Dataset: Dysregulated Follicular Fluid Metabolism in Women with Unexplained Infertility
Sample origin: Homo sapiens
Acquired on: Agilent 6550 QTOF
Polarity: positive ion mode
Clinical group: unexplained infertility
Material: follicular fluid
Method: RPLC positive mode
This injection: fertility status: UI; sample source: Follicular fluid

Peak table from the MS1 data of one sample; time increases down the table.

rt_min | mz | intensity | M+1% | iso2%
16.69 | 311.1834 | 5.9e3 | - | -
16.69 | 251.1259 | 5.3e3 | - | -
16.69 | 290.2669 | 4.4e3 | - | -
16.69 | 272.2565 | 3.8e3 | - | -
16.69 | 332.2167 | 3.5e3 | - | -
16.69 | 328.2108 | 3.1e3 | - | -
16.69 | 381.3813 | 2.9e3 | - | -
16.69 | 558.2874 | 2.9e3 | - | -
16.69 | 416.3700 | 2.9e3 | - | -
16.69 | 332.2786 | 2.6e3 | - | -
16.69 | 230.2462 | 2.5e3 | - | -
16.69 | 209.1182 | 2.4e3 | - | -
16.69 | 218.2102 | 2.4e3 | - | -
16.69 | 293.1676 | 2.4e3 | - | -
16.69 | 430.3858 | 2.4e3 | - | -
16.69 | 472.4334 | 2.2e3 | - | -
16.69 | 338.2277 | 2.2e3 | - | -
16.69 | 322.3163 | 2.1e3 | - | -
16.69 | 330.2075 | 2.0e3 | - | -
16.69 | 233.1145 | 2.0e3 | - | -
16.69 | 327.2982 | 1.9e3 | - | -
16.69 | 124.0762 | 1.9e3 | - | -
16.69 | 242.2097 | 1.8e3 | - | -
16.69 | 163.0382 | 1.8e3 | - | -
16.69 | 432.2363 | 1.7e3 | - | -
16.69 | 278.1968 | 1.6e3 | - | -
16.69 | 299.3033 | 1.6e3 | - | -
16.76 | 814.6823 | 8.6e3 | - | -
16.76 | 369.3803 | 7.9e3 | 26 | -
16.76 | 356.2403 | 6.9e3 | 24 | -
16.76 | 453.2319 | 5.6e3 | - | -
16.76 | 355.3658 | 4.4e3 | - | -
16.76 | 358.3287 | 4.3e3 | - | -
16.76 | 214.2516 | 4.2e3 | - | -
16.76 | 121.0379 | 3.8e3 | - | -
16.76 | 242.2827 | 3.5e3 | - | -
16.76 | 158.0951 | 3.5e3 | - | -
16.76 | 296.1841 | 3.0e3 | - | -
16.76 | 768.5841 | 2.5e3 | - | -
16.76 | 315.1860 | 2.2e3 | - | -
16.76 | 280.1608 | 2.2e3 | - | -
16.76 | 109.0821 | 2.2e3 | - | -
16.76 | 293.2418 | 2.0e3 | - | -
16.76 | 300.2876 | 1.9e3 | - | -
16.76 | 341.3524 | 1.9e3 | - | -
16.83 | 806.5640 | 1.0e4 | - | -
16.83 | 340.3910 | 4.8e3 | - | -
16.83 | 324.3239 | 3.8e3 | - | -
16.83 | 285.2898 | 2.4e3 | - | -
16.83 | 316.2094 | 2.1e3 | - | -
16.83 | 164.1421 | 1.7e3 | - | -
16.83 | 288.2497 | 1.5e3 | - | -
16.83 | 143.1159 | 1.3e3 | - | -
16.90 | 399.3555 | 1.2e4 | 32 | -
16.90 | 268.2615 | 1.1e4 | - | -
16.90 | 296.2925 | 7.6e3 | - | -
16.90 | 427.3867 | 7.0e3 | - | -
16.90 | 485.3554 | 5.5e3 | - | -
16.90 | 312.3600 | 4.7e3 | - | -
16.90 | 314.2298 | 4.5e3 | - | -
16.90 | 355.2148 | 3.8e3 | - | -
16.90 | 256.2981 | 3.4e3 | - | -
16.90 | 342.2614 | 2.9e3 | - | -
16.90 | 370.2920 | 2.6e3 | - | -
16.90 | 228.2671 | 2.5e3 | - | -
16.90 | 151.1113 | 2.4e3 | - | -
16.90 | 554.2819 | 2.2e3 | - | -
16.90 | 510.3528 | 2.1e3 | - | -
16.90 | 368.2774 | 2.0e3 | - | -
16.90 | 550.3779 | 1.9e3 | - | -
16.90 | 480.3408 | 1.8e3 | - | -
16.90 | 202.1784 | 1.6e3 | - | -
16.90 | 178.1203 | 1.5e3 | - | -
16.90 | 207.1732 | 1.1e3 | - | -
16.90 | 221.1525 | 8.3e2 | - | -
16.97 | 288.2148 | 8.8e3 | 22 | -
16.97 | 494.3207 | 7.3e3 | 25 | -
16.97 | 568.3357 | 5.4e3 | 35 | -
16.97 | 518.3183 | 5.4e3 | 31 | -
16.97 | 113.0832 | 4.4e3 | - | -
16.97 | 201.0418 | 4.4e3 | - | -
16.97 | 134.9685 | 4.1e3 | - | -
16.97 | 468.3000 | 3.9e3 | - | -
16.97 | 294.1588 | 3.7e3 | - | -
16.97 | 132.1012 | 3.6e3 | - | -
16.97 | 195.1000 | 3.4e3 | - | -
16.97 | 122.0959 | 3.3e3 | - | -
16.97 | 112.9988 | 3.0e3 | - | -
16.97 | 143.9989 | 2.9e3 | - | -
16.97 | 542.3191 | 2.6e3 | - | -
16.97 | 118.1221 | 2.4e3 | - | -
16.97 | 482.3558 | 2.2e3 | - | -
16.97 | 478.3233 | 2.0e3 | - | -
16.97 | 482.3197 | 1.9e3 | - | -
16.97 | 223.1326 | 1.8e3 | - | -
16.97 | 179.1064 | 1.7e3 | - | -
16.97 | 570.3506 | 1.7e3 | - | -
16.97 | 172.1683 | 1.7e3 | - | -
16.97 | 141.0307 | 1.5e3 | - | -
16.97 | 128.1426 | 1.4e3 | - | -
